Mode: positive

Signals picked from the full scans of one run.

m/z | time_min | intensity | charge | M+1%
462.856 | 17.67 | 1.8e1 | - | -
803.804 | 17.67 | 1.8e1 | - | -
1178.781 | 17.67 | 5.7e1 | 1 | 39
609.451 | 17.67 | 5.1e1 | - | -
1081.821 | 17.67 | 4.6e1 | - | -
1278.718 | 17.67 | 3.2e1 | - | -
1221.774 | 17.67 | 3.0e1 | - | -
909.796 | 17.67 | 2.7e1 | - | -
1045.765 | 17.67 | 2.4e1 | - | -
977.789 | 17.67 | 2.4e1 | - | -
635.872 | 17.67 | 2.3e1 | - | -
940.800 | 17.67 | 2.2e1 | - | -
645.627 | 17.67 | 2.2e1 | - | -
714.686 | 17.67 | 2.1e1 | - | -
1008.791 | 17.67 | 2.0e1 | - | -
1014.809 | 17.67 | 1.8e1 | - | -
401.942 | 17.68 | 4.7e1 | - | -
1022.659 | 17.68 | 4.2e1 | - | -
602.562 | 17.68 | 4.1e1 | - | -
632.602 | 17.68 | 3.7e1 | - | -
637.649 | 17.68 | 3.1e1 | - | -
1518.709 | 17.68 | 2.7e1 | - | -
679.701 | 17.68 | 1.6e1 | - | -
673.892 | 17.69 | 6.3e1 | - | -
620.618 | 17.69 | 6.2e1 | - | -
1246.768 | 17.69 | 5.8e1 | - | -
945.836 | 17.69 | 5.1e1 | - | -
1142.728 | 17.69 | 4.4e1 | - | -
1221.751 | 17.69 | 4.3e1 | 1 | 78
1149.810 | 17.69 | 3.5e1 | - | -
644.611 | 17.69 | 2.9e1 | - | -
1285.803 | 17.69 | 2.8e1 | - | -
546.498 | 17.69 | 2.1e1 | - | -
1242.681 | 17.69 | 2.0e1 | - | -
780.892 | 17.69 | 1.8e1 | - | -
741.875 | 17.70 | 6.6e1 | - | -
638.660 | 17.70 | 4.8e1 | - | -
1217.801 | 17.70 | 3.7e1 | - | -
1074.747 | 17.70 | 3.6e1 | - | -
1382.736 | 17.70 | 3.5e1 | - | -
598.826 | 17.70 | 2.5e1 | - | -
1414.689 | 17.70 | 2.4e1 | - | -
572.511 | 17.70 | 2.1e1 | - | -
840.846 | 17.70 | 1.8e1 | - | -
1126.785 | 17.70 | 1.6e1 | - | -
552.554 | 17.71 | 5.3e1 | - | -
1013.833 | 17.71 | 5.0e1 | - | -
802.792 | 17.71 | 4.8e1 | - | -
1285.783 | 17.71 | 3.4e1 | - | -
574.538 | 17.71 | 2.9e1 | - | -
522.504 | 17.71 | 2.8e1 | - | -
565.552 | 17.71 | 2.7e1 | - | -
705.830 | 17.71 | 2.7e1 | - | -
990.780 | 17.71 | 2.1e1 | - | -
730.737 | 17.71 | 1.7e1 | - | -
564.558 | 17.72 | 4.7e1 | - | -
1450.730 | 17.72 | 3.4e1 | - | -
1043.806 | 17.72 | 2.2e1 | - | -
703.870 | 17.72 | 2.2e1 | - | -
773.807 | 17.72 | 1.9e1 | - | -
527.424 | 17.72 | 1.7e1 | - | -
680.720 | 17.72 | 1.6e1 | - | -
632.620 | 17.72 | 5.9e1 | - | -
938.763 | 17.72 | 4.9e1 | - | -
591.572 | 17.72 | 3.7e1 | - | -
526.544 | 17.72 | 3.3e1 | - | -
574.527 | 17.72 | 2.6e1 | - | -
242.928 | 17.72 | 2.5e1 | - | -
520.474 | 17.72 | 2.3e1 | - | -
841.811 | 17.72 | 2.3e1 | - | -
848.884 | 17.72 | 1.7e1 | - | -
621.436 | 17.73 | 6.4e1 | - | -
650.658 | 17.73 | 4.8e1 | - | -
536.524 | 17.73 | 4.5e1 | - | -
273.171 | 17.73 | 3.4e1 | - | -
530.847 | 17.73 | 3.1e1 | - | -
635.624 | 17.73 | 3.0e1 | - | -
567.575 | 17.73 | 2.6e1 | - | -
1346.739 | 17.73 | 2.4e1 | - | -
922.812 | 17.73 | 2.1e1 | - | -
542.562 | 17.73 | 2.0e1 | - | -
625.658 | 17.73 | 1.8e1 | - | -
622.633 | 17.74 | 6.7e1 | - | -
623.625 | 17.74 | 3.2e1 | - | -
524.516 | 17.74 | 3.2e1 | - | -
886.773 | 17.74 | 1.5e1 | - | -
877.861 | 17.75 | 5.6e1 | - | -
564.551 | 17.75 | 5.4e1 | - | -
618.594 | 17.75 | 5.2e1 | - | -
662.664 | 17.75 | 5.0e1 | - | -
1353.742 | 17.75 | 2.2e1 | - | -
598.650 | 17.75 | 1.8e1 | - | -
1521.698 | 17.75 | 1.7e1 | - | -
608.607 | 17.76 | 6.4e1 | - | -
401.935 | 17.76 | 4.9e1 | - | -
646.639 | 17.76 | 4.7e1 | - | -
576.550 | 17.76 | 4.3e1 | - | -
554.562 | 17.76 | 4.1e1 | - | -
676.673 | 17.76 | 4.0e1 | - | -
1142.737 | 17.76 | 3.5e1 | - | -
938.778 | 17.76 | 3.5e1 | - | -
644.619 | 17.76 | 3.3e1 | - | -
579.561 | 17.76 | 2.6e1 | - | -
600.549 | 17.76 | 2.4e1 | - | -
716.712 | 17.76 | 2.3e1 | - | -
686.657 | 17.76 | 2.2e1 | - | -
563.540 | 17.76 | 2.2e1 | - | -
486.260 | 17.76 | 2.2e1 | - | -
539.539 | 17.76 | 1.9e1 | - | -
834.735 | 17.76 | 1.8e1 | - | -
786.826 | 17.76 | 1.8e1 | - | -
582.864 | 17.76 | 1.5e1 | - | -
566.569 | 17.77 | 6.1e1 | - | -
870.780 | 17.77 | 4.2e1 | - | -
651.663 | 17.77 | 2.5e1 | - | -
584.607 | 17.77 | 2.5e1 | - | -
541.562 | 17.77 | 2.1e1 | - | -
648.647 | 17.78 | 6.3e1 | 1 | 46
550.531 | 17.78 | 5.0e1 | - | -
652.673 | 17.78 | 4.6e1 | - | -
540.548 | 17.78 | 4.3e1 | - | -
658.626 | 17.78 | 4.0e1 | - | -
441.298 | 17.78 | 3.9e1 | - | -
678.690 | 17.78 | 3.2e1 | - | -
675.666 | 17.78 | 3.0e1 | - | -
647.624 | 17.78 | 2.6e1 | - | -
642.594 | 17.78 | 2.5e1 | - | -
622.436 | 17.78 | 2.5e1 | - | -
592.584 | 17.78 | 6.5e1 | - | -
596.613 | 17.78 | 5.6e1 | - | -
802.799 | 17.78 | 5.1e1 | - | -
660.646 | 17.78 | 4.6e1 | 1 | 53
638.654 | 17.78 | 4.4e1 | - | -
588.549 | 17.78 | 3.9e1 | - | -
105.956 | 17.78 | 3.7e1 | - | -
595.597 | 17.78 | 3.4e1 | - | -
628.581 | 17.78 | 3.0e1 | - | -
597.630 | 17.78 | 2.6e1 | - | -
577.549 | 17.78 | 2.0e1 | - | -
538.536 | 17.79 | 4.9e1 | - | -
451.797 | 17.81 | 7.5e1 | - | -
100.012 | 17.82 | 6.7e1 | - | -
447.804 | 17.82 | 6.5e1 | - | -
520.716 | 17.83 | 3.7e1 | - | -
572.662 | 17.83 | 2.4e1 | - | -
124.959 | 17.84 | 2.6e1 | - | -
596.659 | 17.84 | 1.6e1 | - | -
155.975 | 17.85 | 2.5e1 | - | -
403.806 | 17.85 | 2.1e1 | - | -
434.716 | 17.85 | 1.9e1 | - | -
139.469 | 17.85 | 1.7e1 | - | -
280.918 | 17.86 | 2.0e1 | - | -
425.759 | 17.87 | 5.5e1 | - | -
353.838 | 17.88 | 5.9e1 | - | -
245.870 | 17.88 | 4.9e1 | - | -
283.912 | 17.88 | 4.0e1 | - | -
312.817 | 17.88 | 3.9e1 | - | -
449.781 | 17.88 | 2.5e1 | - | -
413.739 | 17.88 | 2.3e1 | - | -
354.838 | 17.89 | 6.7e1 | - | -
253.910 | 17.89 | 6.2e1 | - | -
174.955 | 17.89 | 4.1e1 | - | -
272.881 | 17.89 | 3.4e1 | - | -
212.884 | 17.89 | 2.5e1 | - | -
315.814 | 17.89 | 1.6e1 | - | -
131.932 | 17.89 | 7.0e1 | - | -
199.982 | 17.90 | 4.9e1 | - | -
110.519 | 17.91 | 3.0e1 | - | -
159.969 | 17.92 | 6.0e1 | - | -
125.967 | 17.92 | 2.3e1 | - | -
109.021 | 17.92 | 1.6e1 | - | -
169.979 | 17.93 | 5.7e1 | - | -
112.960 | 17.93 | 4.6e1 | - | -
163.994 | 17.93 | 2.8e1 | - | -
138.996 | 17.93 | 1.9e1 | - | -
169.982 | 17.94 | 6.7e1 | - | -
408.790 | 17.94 | 3.6e1 | - | -
146.975 | 17.94 | 2.4e1 | - | -
127.454 | 17.94 | 2.0e1 | - | -
171.994 | 17.96 | 5.9e1 | 1 | 14
156.973 | 17.96 | 5.1e1 | - | -
350.868 | 17.96 | 2.8e1 | - | -
405.795 | 17.96 | 2.4e1 | - | -
490.738 | 17.96 | 1.7e1 | - | -
147.970 | 17.97 | 7.1e1 | - | -
502.752 | 17.97 | 1.6e1 | - | -
185.962 | 17.98 | 5.2e1 | - | -
338.847 | 17.98 | 4.6e1 | - | -
210.926 | 17.99 | 5.6e1 | - | -
385.833 | 17.99 | 5.0e1 | - | -
305.872 | 17.99 | 4.8e1 | - | -
309.842 | 17.99 | 2.8e1 | - | -
206.435 | 17.99 | 1.6e1 | - | -
310.849 | 18.00 | 4.1e1 | - | -
134.476 | 18.00 | 2.1e1 | - | -
136.463 | 18.00 | 1.5e1 | - | -
334.871 | 18.01 | 5.7e1 | - | -
165.452 | 18.01 | 2.8e1 | - | -
414.746 | 18.02 | 4.6e1 | - | -
246.865 | 18.02 | 3.9e1 | - | -
